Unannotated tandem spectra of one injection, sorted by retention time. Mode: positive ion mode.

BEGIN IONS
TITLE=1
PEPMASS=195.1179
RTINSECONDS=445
133.084 999
170.966 366
178.952 302
193.114 287
END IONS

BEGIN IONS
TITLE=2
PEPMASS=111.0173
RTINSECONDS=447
92.942 999
88.021 694
109.020 556
97.030 538
82.022 484
91.003 461
END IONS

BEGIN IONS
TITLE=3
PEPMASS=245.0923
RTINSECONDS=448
180.174 999
184.887 881
176.065 852
207.016 852
203.115 264
END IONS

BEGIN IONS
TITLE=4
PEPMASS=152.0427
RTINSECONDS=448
152.045 999
124.099 283
133.978 166
END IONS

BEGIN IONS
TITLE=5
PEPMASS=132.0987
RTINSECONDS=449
108.516 999
99.509 581
90.509 436
132.101 411
109.017 307
109.509 307
100.508 287
113.727 81
END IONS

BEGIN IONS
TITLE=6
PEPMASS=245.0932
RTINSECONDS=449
213.041 999
221.151 922
194.133 705
210.859 690
136.143 139
END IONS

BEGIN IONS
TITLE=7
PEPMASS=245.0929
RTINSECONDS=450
245.096 999
212.146 139
124.085 109
203.881 101
97.061 85
239.104 85
END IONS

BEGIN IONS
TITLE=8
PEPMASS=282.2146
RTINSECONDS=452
282.217 999
89.063 172
198.075 138
151.152 135
134.096 125
194.873 77
267.903 73
END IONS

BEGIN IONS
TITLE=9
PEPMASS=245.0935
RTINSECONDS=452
245.095 999
177.018 358
124.089 326
205.081 322
228.097 59
END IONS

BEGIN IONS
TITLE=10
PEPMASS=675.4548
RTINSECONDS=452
399.048 999
470.338 975
133.092 740
301.329 700
177.105 645
574.737 574
419.224 551
543.896 527
312.288 519
367.236 449
END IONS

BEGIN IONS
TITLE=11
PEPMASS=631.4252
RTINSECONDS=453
559.817 999
559.950 880
253.041 825
629.429 803
368.867 760
575.847 684
628.489 652
539.786 608
156.990 532
400.834 293
END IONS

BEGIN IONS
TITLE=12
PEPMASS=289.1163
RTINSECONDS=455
150.113 999
229.172 827
184.893 709
270.915 699
272.912 677
90.976 118
END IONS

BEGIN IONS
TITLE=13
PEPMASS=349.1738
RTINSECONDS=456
347.215 999
320.903 945
202.117 674
271.242 641
305.952 630
347.285 608
331.208 500
END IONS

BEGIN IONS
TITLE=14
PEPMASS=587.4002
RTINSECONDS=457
569.526 999
311.298 936
476.983 553
585.472 496
520.811 422
434.765 405
585.380 377
533.964 371
436.982 325
496.781 320
END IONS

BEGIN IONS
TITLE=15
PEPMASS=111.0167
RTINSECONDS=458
97.009 999
100.009 441
88.008 287
100.963 275
97.024 272
END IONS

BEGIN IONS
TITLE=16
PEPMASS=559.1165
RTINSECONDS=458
117.090 999
557.301 738
374.098 720
262.901 684
490.106 639
538.994 639
517.171 576
444.891 531
286.018 486
329.015 477
END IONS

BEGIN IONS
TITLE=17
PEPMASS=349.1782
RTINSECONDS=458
331.295 999
236.914 900
325.879 841
225.031 772
316.877 752
202.946 643
332.949 633
332.304 564
290.357 386
238.947 336
END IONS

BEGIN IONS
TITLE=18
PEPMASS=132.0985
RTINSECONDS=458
132.099 999
117.959 959
121.021 839
120.026 775
86.093 559
124.961 272
86.961 88
END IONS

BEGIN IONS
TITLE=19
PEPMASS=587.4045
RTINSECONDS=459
587.410 999
585.406 145
445.799 132
196.871 118
286.187 105
584.962 103
332.169 92
585.299 78
381.237 77
585.465 73
END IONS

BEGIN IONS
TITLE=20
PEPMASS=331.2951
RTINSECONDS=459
313.288 999
331.294 796
135.083 605
312.885 410
302.820 374
149.063 354
189.157 342
307.020 338
304.876 334
285.823 322
END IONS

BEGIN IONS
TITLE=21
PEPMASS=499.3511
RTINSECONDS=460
236.966 999
187.944 571
436.744 466
244.846 443
438.048 435
251.841 368
459.691 360
432.979 345
388.849 338
415.853 338
END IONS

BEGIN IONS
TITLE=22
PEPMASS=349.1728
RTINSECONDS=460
331.304 999
305.953 747
290.835 674
310.919 666
347.184 666
331.348 585
181.043 568
332.304 479
END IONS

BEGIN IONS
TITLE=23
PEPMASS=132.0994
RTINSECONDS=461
132.102 999
86.094 540
119.018 357
98.962 247
END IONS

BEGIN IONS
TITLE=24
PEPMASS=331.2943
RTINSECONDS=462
313.294 999
101.042 431
95.014 419
146.933 326
311.905 282
309.912 274
207.875 270
267.249 213
160.078 209
162.105 169
END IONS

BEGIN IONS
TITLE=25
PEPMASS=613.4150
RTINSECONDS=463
310.284 999
179.978 959
311.261 869
454.814 809
512.834 779
592.481 779
479.246 719
298.877 699
610.957 669
242.843 560
END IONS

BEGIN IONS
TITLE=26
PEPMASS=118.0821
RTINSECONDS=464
118.085 999
114.944 153
END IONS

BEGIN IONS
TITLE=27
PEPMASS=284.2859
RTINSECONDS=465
261.892 999
280.873 884
265.252 718
265.843 683
252.919 611
89.062 539
233.897 496
254.869 453
107.085 402
239.150 302
END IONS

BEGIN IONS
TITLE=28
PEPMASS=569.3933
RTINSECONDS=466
569.398 999
269.248 124
558.806 88
312.256 75
552.757 65
374.819 64
534.763 64
486.136 58
566.496 53
166.940 46
END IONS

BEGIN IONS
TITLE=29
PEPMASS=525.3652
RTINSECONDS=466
497.848 999
502.791 832
522.405 799
506.001 788
390.758 755
390.859 744
478.782 700
496.845 700
240.032 688
184.102 622
END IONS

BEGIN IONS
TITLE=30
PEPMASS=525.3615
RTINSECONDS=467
311.294 999
184.886 956
348.883 825
322.866 749
285.132 738
206.950 673
400.840 597
385.006 564
460.807 564
482.707 564
END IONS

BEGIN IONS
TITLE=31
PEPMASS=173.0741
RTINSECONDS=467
163.961 999
135.924 462
END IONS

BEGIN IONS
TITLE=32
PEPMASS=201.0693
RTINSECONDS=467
201.071 999
183.964 250
177.191 64
END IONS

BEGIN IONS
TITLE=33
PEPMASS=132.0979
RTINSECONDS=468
115.964 999
111.015 608
100.956 523
132.101 367
121.017 120
END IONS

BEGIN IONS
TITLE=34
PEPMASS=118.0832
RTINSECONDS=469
118.085 999
109.512 173
106.520 139
115.965 96
109.018 29
END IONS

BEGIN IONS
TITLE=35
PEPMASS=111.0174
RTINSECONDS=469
100.014 999
91.087 344
END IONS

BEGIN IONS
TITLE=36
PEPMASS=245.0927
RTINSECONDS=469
148.082 999
171.983 745
217.132 452
END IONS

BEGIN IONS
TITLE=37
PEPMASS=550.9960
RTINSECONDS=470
537.008 999
527.991 362
512.789 203
408.138 196
325.805 182
528.983 182
537.990 182
539.497 180
158.959 173
540.983 164
END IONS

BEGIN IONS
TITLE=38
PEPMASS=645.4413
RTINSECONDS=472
111.056 999
481.414 999
291.207 936
436.948 924
582.556 912
494.252 849
416.947 812
436.254 750
643.610 724
599.655 687
END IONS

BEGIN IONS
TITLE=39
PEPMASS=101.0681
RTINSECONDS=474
101.071 999
86.940 295
88.999 223
END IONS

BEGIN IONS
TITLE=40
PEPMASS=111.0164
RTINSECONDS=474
97.009 999
91.004 491
100.015 446
109.014 406
98.004 375
END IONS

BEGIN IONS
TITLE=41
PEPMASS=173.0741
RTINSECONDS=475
154.083 999
END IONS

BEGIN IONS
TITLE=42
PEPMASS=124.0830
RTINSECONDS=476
124.086 999
123.094 143
124.555 14
END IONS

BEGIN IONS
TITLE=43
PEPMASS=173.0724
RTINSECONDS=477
155.937 999
135.926 650
157.097 359
END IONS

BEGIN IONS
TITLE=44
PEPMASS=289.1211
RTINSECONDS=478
289.123 999
90.978 285
229.138 240
199.864 186
272.198 159
END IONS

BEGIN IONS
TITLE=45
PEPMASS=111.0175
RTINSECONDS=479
108.515 999
99.512 729
109.515 591
100.506 209
99.529 155
90.508 130
98.191 93
END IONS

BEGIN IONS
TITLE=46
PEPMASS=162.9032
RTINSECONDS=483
98.070 999
162.906 863
135.968 393
129.896 136
END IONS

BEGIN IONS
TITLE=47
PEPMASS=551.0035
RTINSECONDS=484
537.993 999
536.998 339
537.513 259
510.983 202
549.008 197
115.974 176
516.650 172
528.008 170
234.940 151
401.950 147
END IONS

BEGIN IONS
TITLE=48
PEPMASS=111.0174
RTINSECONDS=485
106.015 999
88.003 919
100.011 888
98.006 663
79.017 539
111.020 433
97.009 424
END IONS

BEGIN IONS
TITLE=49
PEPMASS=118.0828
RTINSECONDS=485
118.089 999
117.064 122
END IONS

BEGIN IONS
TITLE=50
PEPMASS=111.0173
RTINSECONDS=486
107.014 999
100.010 863
106.017 769
88.003 493
109.019 493
97.010 469
98.015 415
108.947 90
END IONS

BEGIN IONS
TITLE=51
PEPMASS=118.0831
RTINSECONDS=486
118.085 999
99.518 241
104.609 40
END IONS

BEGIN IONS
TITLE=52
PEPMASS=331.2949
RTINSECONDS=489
296.286 999
131.090 944
164.900 766
189.130 733
215.093 711
329.193 711
180.916 688
313.294 633
313.257 566
302.820 555
END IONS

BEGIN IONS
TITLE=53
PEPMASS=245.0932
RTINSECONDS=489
160.983 999
185.124 816
189.112 785
162.094 693
164.944 591
END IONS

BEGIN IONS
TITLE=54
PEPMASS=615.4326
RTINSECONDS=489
597.562 999
321.137 702
205.105 690
179.184 666
247.883 557
613.416 466
561.219 454
269.972 393
176.976 387
372.085 387
END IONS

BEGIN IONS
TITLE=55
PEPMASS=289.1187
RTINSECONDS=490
105.074 999
249.911 681
153.123 457
270.183 457
123.019 168
END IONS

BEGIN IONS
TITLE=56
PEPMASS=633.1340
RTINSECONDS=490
355.067 999
518.631 973
362.857 741
283.254 706
368.732 698
184.889 620
188.904 620
95.083 612
556.314 603
631.412 603
END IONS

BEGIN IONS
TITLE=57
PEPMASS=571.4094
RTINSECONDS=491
571.415 999
569.471 154
542.715 95
539.519 79
302.920 77
342.772 72
421.198 63
556.903 60
324.811 57
547.179 57
END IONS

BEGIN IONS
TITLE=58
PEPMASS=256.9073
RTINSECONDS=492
239.147 999
118.966 454
238.208 440
135.977 427
210.885 395
255.114 390
202.131 381
207.977 368
215.021 363
251.911 336
END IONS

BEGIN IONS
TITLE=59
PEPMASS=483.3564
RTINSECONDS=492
483.362 999
370.965 127
434.954 111
436.880 98
217.056 97
383.750 73
375.846 58
END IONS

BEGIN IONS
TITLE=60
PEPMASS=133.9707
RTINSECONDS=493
133.973 999
115.962 919
87.105 332
118.958 160
122.019 160
126.965 152
END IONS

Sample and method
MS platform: maXis
Study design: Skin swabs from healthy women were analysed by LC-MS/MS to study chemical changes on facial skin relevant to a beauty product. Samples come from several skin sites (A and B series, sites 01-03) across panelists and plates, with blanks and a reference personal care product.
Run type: pooled QC
Method: C18 reverse phase, ESI positive, maXis
Title: Shiseido skin samples
Keywords: skin, beauty products
Repository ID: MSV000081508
